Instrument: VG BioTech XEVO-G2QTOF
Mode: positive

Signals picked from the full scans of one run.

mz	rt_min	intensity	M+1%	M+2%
382.320	11.58	6.0e2	-	-
607.236	11.58	4.6e2	-	-
215.123	11.58	4.2e2	-	-
182.191	11.58	4.9e2	-	-
190.958	11.58	5.3e2	-	-
338.350	11.58	4.6e2	-	-
607.226	11.58	4.4e2	-	-
113.108	11.58	3.4e2	-	-
124.086	11.59	3.8e2	-	-
170.095	11.59	4.8e2	-	-
252.218	11.59	4.6e2	-	-
88.076	11.59	4.3e2	-	-
200.201	11.59	3.4e2	-	-
215.125	11.59	3.3e2	-	-
182.194	11.60	4.1e2	-	-
102.092	11.60	4.1e2	-	-
311.314	11.60	6.7e2	-	-
187.128	11.60	5.2e2	-	-
338.342	11.60	8.3e2	-	-
279.091	11.61	6.4e2	-	-
207.159	11.61	6.8e2	-	-
170.099	11.61	4.2e2	-	-
149.928	11.62	4.2e2	-	-
336.326	11.62	5.0e2	-	-
251.187	11.62	7.5e2	-	-
114.092	11.62	3.7e2	-	-
88.079	11.62	3.7e2	-	-
170.097	11.63	5.5e2	-	-
174.129	11.63	4.6e2	-	-
391.284	11.63	3.4e2	-	-
188.957	11.63	4.5e2	-	-
252.217	11.64	5.3e2	25	-
188.959	11.65	4.5e2	-	-
382.315	11.65	6.0e2	-	-
139.125	11.65	3.8e2	-	-
158.095	11.65	3.5e2	-	-
114.092	11.65	3.4e2	-	-
215.126	11.65	4.4e2	-	-
103.133	11.65	4.2e2	-	-
251.187	11.66	6.2e2	-	-
182.194	11.66	4.1e2	-	-
245.116	11.66	6.5e2	-	-
252.223	11.66	3.6e2	-	-
284.300	11.67	3.7e2	-	-
182.190	11.67	3.9e2	-	-
382.317	11.68	4.7e2	-	-
190.960	11.68	4.8e2	-	-
414.271	11.68	4.2e2	-	-
130.162	11.68	3.7e2	-	-
150.025	11.69	3.9e2	-	-
182.194	11.69	3.4e2	-	-
88.076	11.69	4.8e2	-	-
215.126	11.70	4.2e2	-	-
608.297	11.70	4.3e2	-	-
124.089	11.70	3.4e2	-	-
174.129	11.70	3.9e2	-	-
338.348	11.70	4.0e2	-	-
429.242	11.71	8.0e2	-	-
207.161	11.71	7.1e2	-	-
188.959	11.71	6.2e2	-	-
102.091	11.72	6.1e2	-	-
207.158	11.72	8.1e2	-	-
416.371	11.72	3.7e2	-	-
372.318	11.72	3.8e2	-	-
409.275	11.72	5.6e2	-	-
129.055	11.72	3.7e2	-	-
167.039	11.73	4.5e2	-	-
147.933	11.73	5.8e2	-	-
190.959	11.73	4.9e2	-	-
279.160	11.74	4.2e2	-	-
158.097	11.74	3.5e2	-	-
245.114	11.74	5.6e2	-	-
606.295	11.74	4.1e2	-	-
130.160	11.74	3.8e2	-	-
207.161	11.74	6.6e2	-	-
167.034	11.74	4.9e2	-	-
245.118	11.74	5.8e2	-	-
174.129	11.74	4.5e2	-	-
103.132	11.75	5.8e2	-	-
182.191	11.75	4.7e2	-	-
188.957	11.75	4.5e2	-	-
215.128	11.75	3.8e2	-	-
606.284	11.75	4.9e2	-	-
85.077	11.75	4.4e2	-	-
207.159	11.76	5.5e2	20	-
585.435	11.76	4.3e2	-	-
769.472	11.76	5.9e2	-	-
793.563	11.77	7.6e2	-	-
766.529	11.77	4.0e2	-	-
188.961	11.77	3.8e2	-	-
279.093	11.77	8.3e2	-	-
719.384	11.77	4.0e2	65	-
766.511	11.78	8.4e2	-	-
130.160	11.78	5.3e2	-	-
788.464	11.78	3.6e2	-	-
199.182	11.78	4.0e2	-	-
794.566	11.78	4.0e2	-	-
793.576	11.78	7.1e2	-	-
738.487	11.78	5.8e2	-	-
834.557	11.78	4.9e2	-	-
686.445	11.78	4.8e2	-	-
760.413	11.78	4.2e2	-	-
719.367	11.78	4.1e2	-	-
158.098	11.78	3.7e2	-	-
738.472	11.78	7.2e2	41	25
834.576	11.78	6.4e2	-	-
608.291	11.78	4.3e2	-	-
778.544	11.78	4.2e2	-	-
765.533	11.78	8.4e2	45	-
848.584	11.78	4.3e2	-	-
743.433	11.78	3.9e2	52	-
808.522	11.78	3.8e2	-	-
645.399	11.78	3.6e2	-	-
726.484	11.79	4.0e2	-	-
786.459	11.79	7.6e2	-	-
586.458	11.79	7.5e2	-	-
767.520	11.79	4.1e2	-	-
703.395	11.79	3.6e2	56	-
149.026	11.79	3.6e2	-	-
726.466	11.79	4.3e2	-	-
759.408	11.79	6.3e2	-	-
207.159	11.79	4.9e2	-	-
741.345	11.79	4.0e2	-	-
786.439	11.79	3.5e2	-	-
171.145	11.80	4.9e2	-	-
252.217	11.80	4.0e2	-	-
663.373	11.80	3.9e2	-	-
147.932	11.80	6.1e2	-	-
606.285	11.80	3.8e2	-	-
251.186	11.80	6.3e2	-	-
382.312	11.80	4.4e2	-	-
207.162	11.80	6.4e2	-	-
279.089	11.80	5.8e2	-	-
743.437	11.80	3.4e2	52	-
149.023	11.81	4.2e2	-	-
719.373	11.81	3.7e2	-	-
759.409	11.82	3.7e2	-	-
174.128	11.82	4.9e2	-	-
182.190	11.82	4.3e2	-	-
338.337	11.82	3.7e2	-	-
215.127	11.83	4.2e2	-	-
149.025	11.83	4.5e2	-	-
190.957	11.83	4.8e2	-	-
382.317	11.84	5.0e2	-	-
174.130	11.85	4.9e2	-	-
252.218	11.85	3.6e2	-	-
338.342	11.86	6.1e2	-	-
245.120	11.86	4.2e2	-	-
88.077	11.86	5.6e2	-	-
188.959	11.87	5.2e2	-	-
124.085	11.87	3.6e2	-	-
279.096	11.88	6.4e2	-	-
607.291	11.88	4.4e2	-	-
207.162	11.88	6.3e2	-	-
251.185	11.88	6.9e2	-	-
147.930	11.88	4.1e2	-	-
171.149	11.89	6.3e2	-	-
607.300	11.89	4.7e2	-	-
207.159	11.89	8.0e2	-	-
199.182	11.89	3.5e2	-	-
174.130	11.89	4.6e2	-	-
149.024	11.89	4.4e2	-	-
245.111	11.89	3.3e2	-	-
170.099	11.89	5.1e2	-	-
382.318	11.89	4.6e2	-	-
187.129	11.90	3.8e2	-	-
279.095	11.90	6.8e2	-	-
338.344	11.91	5.5e2	-	-
182.191	11.91	5.2e2	-	-
382.324	11.91	3.7e2	-	-
215.126	11.91	4.7e2	-	-
174.127	11.92	4.0e2	-	-
158.098	11.92	5.7e2	-	-
85.077	11.92	5.6e2	-	-
130.160	11.93	5.0e2	-	-
190.958	11.93	6.1e2	-	-
607.290	11.93	4.1e2	-	-
139.123	11.93	4.7e2	-	-
245.116	11.94	6.5e2	-	-
130.156	11.94	3.4e2	-	-
382.316	11.94	4.6e2	-	-
419.321	11.96	5.9e2	-	-
171.152	11.97	4.1e2	-	-
252.218	11.97	3.9e2	-	-
88.077	11.98	4.4e2	-	-
419.316	11.98	4.3e2	-	-
419.310	11.98	5.5e2	-	-
215.129	11.98	3.4e2	-	-
171.149	11.99	4.2e2	-	-
102.092	11.99	3.8e2	-	-
279.100	11.99	5.7e2	-	-
170.098	11.99	5.1e2	-	-
391.288	11.99	3.5e2	-	-
251.187	11.99	5.7e2	-	-
215.126	11.99	5.7e2	-	-
182.191	12.00	5.6e2	-	-
151.100	12.00	3.4e2	-	-
147.932	12.01	6.2e2	-	-
207.161	12.01	6.4e2	-	-
419.319	12.01	4.4e2	-	-
245.119	12.02	5.8e2	-	-
251.192	12.02	4.7e2	-	-
149.025	12.03	4.7e2	-	-
382.317	12.03	4.5e2	-	-
139.123	12.03	4.0e2	-	-
245.115	12.03	3.9e2	-	-
130.160	12.03	4.4e2	15	-
419.318	12.04	4.1e2	-	-
174.129	12.04	4.1e2	-	-
251.184	12.04	4.8e2	-	-
188.959	12.04	5.6e2	-	-
245.112	12.04	4.4e2	-	-
103.131	12.05	4.4e2	-	-
207.157	12.05	4.8e2	-	-
340.344	12.06	3.7e2	-	-
252.220	12.06	4.7e2	-	-
130.157	12.07	4.0e2	-	-
675.676	12.07	4.3e2	52	-
245.116	12.07	4.2e2	-	-
175.148	12.08	4.4e2	-	-
149.026	12.08	3.3e2	-	-
174.130	12.08	4.2e2	-	-
321.316	12.09	7.9e2	-	-
102.092	12.09	4.1e2	-	-
193.158	12.09	5.5e2	-	-
250.179	12.09	4.4e2	-	-
251.185	12.09	6.7e2	-	-
149.023	12.10	4.0e2	-	-
207.160	12.10	6.6e2	-	-
146.979	12.10	5.3e2	-	-
321.319	12.11	4.5e2	-	-
130.160	12.11	5.5e2	-	-
207.159	12.12	7.4e2	-	-
170.097	12.12	5.1e2	-	-
182.191	12.12	3.9e2	-	-
171.150	12.12	6.0e2	-	-
279.095	12.13	8.4e2	-	-
382.316	12.13	4.3e2	-	-
251.187	12.14	6.2e2	-	-
102.093	12.14	4.4e2	-	-
88.078	12.14	4.6e2	-	-
174.128	12.14	3.9e2	-	-
251.183	12.14	5.7e2	-	-
85.074	12.14	3.9e2	-	-
147.930	12.15	6.1e2	-	-
182.189	12.15	4.6e2	-	-
382.317	12.15	4.9e2	-	-
207.158	12.15	4.1e2	-	-
139.123	12.16	3.6e2	-	-
85.078	12.16	4.7e2	-	-
170.097	12.16	4.7e2	-	-
103.132	12.16	4.5e2	-	-
188.959	12.16	5.5e2	-	-
182.193	12.17	3.9e2	-	-
215.125	12.17	4.1e2	-	-
252.220	12.17	4.2e2	-	-
158.097	12.17	5.2e2	-	-
147.932	12.18	6.8e2	-	-
251.186	12.18	6.5e2	-	-
103.134	12.19	3.6e2	-	-
215.126	12.19	5.5e2	-	-
207.161	12.19	6.7e2	-	-
171.149	12.20	6.2e2	-	-
279.092	12.20	5.9e2	-	-
245.113	12.20	4.7e2	-	-
170.095	12.20	3.6e2	-	-
130.159	12.21	4.5e2	16	-
382.314	12.21	4.4e2	-	-
182.190	12.21	5.2e2	-	-
88.077	12.21	5.7e2	-	-
174.129	12.22	3.9e2	-	-
251.189	12.22	4.8e2	-	-
339.345	12.24	4.0e2	-	-
174.129	12.24	3.9e2	-	-
190.961	12.24	4.4e2	-	-
236.965	12.24	3.7e2	-	-
158.097	12.24	4.5e2	-	-
251.185	12.25	6.2e2	-	-
382.321	12.25	3.8e2	-	-
171.149	12.25	5.1e2	-	-
259.154	12.25	3.4e2	-	-
279.090	12.26	5.0e2	-	-
114.092	12.26	4.0e2	-	-
103.133	12.26	3.6e2	-	-
259.155	12.27	3.4e2	-	-
182.193	12.27	4.3e2	-	-
188.959	12.28	6.4e2	-	-
171.151	12.28	6.2e2	-	-
215.126	12.28	4.0e2	-	-
245.117	12.28	4.8e2	-	-
187.127	12.29	3.3e2	-	-
215.130	12.29	3.6e2	-	-
174.128	12.30	4.1e2	-	-
245.113	12.30	3.7e2	-	-
638.217	12.31	5.3e2	-	-
217.107	12.31	3.4e2	-	-
170.097	12.32	4.2e2	-	-
188.961	12.32	4.1e2	-	-
612.186	12.32	3.7e2	60	-
610.187	12.33	8.4e2	-	-
611.192	12.33	6.8e2	-	-
207.157	12.33	4.8e2	-	-
251.185	12.33	5.6e2	-	-
245.116	12.33	5.4e2	-	-
610.166	12.33	3.7e2	-	-
611.182	12.34	8.0e2	-	-
251.188	12.34	6.1e2	-	-
279.093	12.34	5.2e2	-	-
612.175	12.34	4.8e2	-	-
382.315	12.35	3.5e2	-	-
338.343	12.36	6.9e2	-	-
174.129	12.36	4.5e2	-	-
382.314	12.36	4.3e2	-	-
245.113	12.36	3.7e2	-	-
252.218	12.37	3.4e2	-	-
149.929	12.37	5.8e2	-	-
85.074	12.38	3.5e2	-	-
114.092	12.39	3.3e2	-	-
207.161	12.40	6.7e2	-	-
245.116	12.40	5.4e2	-	-
252.217	12.40	3.5e2	-	-
190.958	12.40	5.2e2	-	-
382.316	12.40	3.7e2	-	-
188.956	12.41	5.4e2	-	-
170.097	12.41	5.2e2	-	-
171.148	12.41	5.0e2	-	-
149.931	12.41	7.3e2	-	-
188.960	12.42	4.5e2	-	-
182.191	12.42	5.4e2	-	-
139.124	12.42	4.6e2	-	-
215.121	12.42	3.5e2	-	-
215.126	12.42	4.7e2	-	-
88.080	12.43	4.4e2	-	-
85.077	12.43	5.5e2	-	-
245.115	12.43	4.3e2	-	-
171.147	12.44	5.6e2	-	-
103.133	12.44	3.6e2	-	-
382.316	12.44	4.3e2	-	-
338.341	12.45	6.3e2	-	-
188.959	12.45	5.7e2	-	-
187.126	12.45	4.2e2	-	-
130.163	12.45	3.5e2	-	-
190.958	12.46	4.9e2	-	-
102.093	12.46	4.7e2	-	-
259.154	12.46	3.8e2	-	-
279.094	12.49	8.3e2	27	-
85.075	12.49	3.4e2	-	-
158.097	12.49	5.1e2	-	-
251.186	12.49	5.5e2	-	-
207.160	12.49	7.5e2	-	-
338.348	12.49	5.0e2	-	-
215.125	12.49	4.3e2	-	-
252.220	12.49	4.1e2	-	-
382.316	12.49	3.9e2	-	-
102.092	12.50	5.2e2	-	-
245.115	12.50	3.8e2	-	-
171.150	12.51	5.1e2	-	-
251.188	12.51	4.6e2	-	-
174.130	12.51	3.4e2	-	-
252.219	12.51	3.9e2	-	-
149.025	12.53	3.5e2	-	-
251.191	12.53	4.1e2	-	-
188.959	12.54	4.6e2	-	-
190.958	12.54	5.0e2	-	-
215.127	12.55	4.1e2	-	-
174.127	12.55	3.8e2	-	-
171.148	12.55	7.5e2	-	-
245.118	12.56	5.4e2	-	-
147.934	12.56	4.6e2	-	-
279.094	12.56	6.1e2	-	-
182.191	12.56	8.0e2	-	-
130.160	12.56	7.6e2	-	-
251.185	12.56	4.6e2	-	-
279.098	12.57	4.5e2	-	-
149.930	12.57	4.0e2	-	-
331.211	12.57	3.5e2	-	-
427.380	12.57	6.6e2	-	-
171.185	12.57	5.6e2	-	-
200.202	12.57	4.5e2	-	-
215.129	12.57	3.9e2	-	-
112.088	12.57	3.5e2	-	-
147.982	12.57	3.4e2	-	-
207.163	12.57	4.7e2	-	-
190.962	12.58	4.6e2	-	-
186.150	12.58	4.3e2	-	-
206.019	12.58	3.8e2	-	-
147.985	12.58	5.8e2	-	-
236.030	12.58	5.2e2	-	-
170.097	12.58	4.2e2	-	-
449.358	12.58	3.6e2	-	-
88.077	12.59	5.8e2	-	-
188.959	12.59	4.4e2	-	-
292.075	12.59	3.8e2	-	-
427.383	12.59	3.5e2	-	-
192.987	12.59	4.7e2	-	-
171.150	12.60	4.8e2	-	-
205.041	12.60	4.9e2	-	-
204.021	12.61	7.2e2	-	-
236.028	12.61	6.0e2	-	-
273.171	12.62	6.5e2	-	-
